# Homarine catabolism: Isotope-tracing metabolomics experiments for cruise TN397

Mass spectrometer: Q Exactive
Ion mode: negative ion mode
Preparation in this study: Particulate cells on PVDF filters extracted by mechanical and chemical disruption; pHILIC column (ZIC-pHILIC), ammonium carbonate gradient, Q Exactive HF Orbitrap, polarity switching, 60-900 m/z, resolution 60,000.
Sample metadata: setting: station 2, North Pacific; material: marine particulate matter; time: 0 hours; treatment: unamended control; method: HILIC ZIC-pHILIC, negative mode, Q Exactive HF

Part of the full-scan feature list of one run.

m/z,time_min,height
100.039,3.16,1.2e5
93.045,3.16,1.2e5
80.024,3.16,1.1e5
179.057,3.16,1.0e5
150.030,3.16,9.4e4
191.057,3.16,8.6e4
115.050,3.16,7.8e4
112.039,3.16,7.7e4
112.014,3.16,7.6e4
126.066,3.16,7.5e4
151.051,3.16,7.1e4
227.105,3.16,7.0e4
178.073,3.16,6.4e4
123.030,3.16,6.1e4
243.100,3.16,6.0e4
164.057,3.16,6.0e4
241.084,3.16,5.3e4
164.065,3.16,4.8e4
220.084,3.16,4.6e4
217.084,3.18,5.1e4
227.048,3.18,4.8e4
148.070,3.18,4.5e4
131.060,3.21,4.5e4
61.027,3.22,1.1e5
115.003,3.25,4.4e4
230.105,3.27,5.5e4
192.913,3.30,1.0e5
194.910,3.30,6.6e4
289.093,3.30,5.9e4
203.093,3.31,8.9e4
132.039,3.31,5.4e4
113.023,3.31,4.3e4
139.937,3.33,6.6e4
99.008,3.33,5.9e4
108.045,3.33,5.3e4
237.089,3.33,5.0e4
221.155,3.33,4.8e4
76.987,3.34,4.7e5
96.056,3.34,4.3e5
99.019,3.34,3.3e5
149.046,3.34,3.2e5
134.071,3.34,3.1e5
116.024,3.34,3.0e5
84.019,3.34,2.8e5
198.078,3.34,2.2e5
137.035,3.34,2.2e5
161.046,3.34,2.0e5
104.024,3.34,2.0e5
119.060,3.34,1.9e5
137.046,3.34,1.4e5
95.060,3.34,1.4e5
133.040,3.34,1.4e5
213.089,3.34,1.3e5
204.089,3.34,1.3e5
122.071,3.34,1.3e5
112.051,3.34,1.2e5
138.030,3.34,1.2e5
119.035,3.34,1.1e5
94.004,3.34,1.1e5
164.046,3.34,1.0e5
188.057,3.34,9.6e4
174.067,3.34,9.2e4
93.019,3.34,9.1e4
189.089,3.34,9.1e4
155.036,3.34,8.8e4
146.046,3.34,8.4e4
201.089,3.34,7.8e4
87.019,3.34,7.8e4
137.071,3.34,7.5e4
239.106,3.34,7.1e4
66.017,3.34,7.1e4
147.056,3.34,6.9e4
182.047,3.34,6.9e4
109.941,3.34,6.2e4
249.178,3.34,5.9e4
199.062,3.34,5.7e4
116.034,3.34,5.5e4
227.202,3.34,5.4e4
122.054,3.34,5.3e4
141.066,3.34,4.8e4
223.074,3.34,4.5e4
176.094,3.34,4.4e4
61.001,3.36,3.7e5
123.067,3.36,1.9e5
94.040,3.36,1.6e5
202.073,3.36,1.5e5
190.073,3.36,1.5e5
79.029,3.36,1.4e5
135.030,3.36,1.4e5
115.029,3.36,1.3e5
61.005,3.36,1.1e5
142.040,3.36,1.1e5
68.024,3.36,1.0e5
117.020,3.36,9.4e4
121.059,3.36,8.2e4
176.082,3.36,7.8e4
193.073,3.36,7.7e4
125.071,3.36,7.4e4
200.057,3.36,6.5e4
215.105,3.36,6.4e4
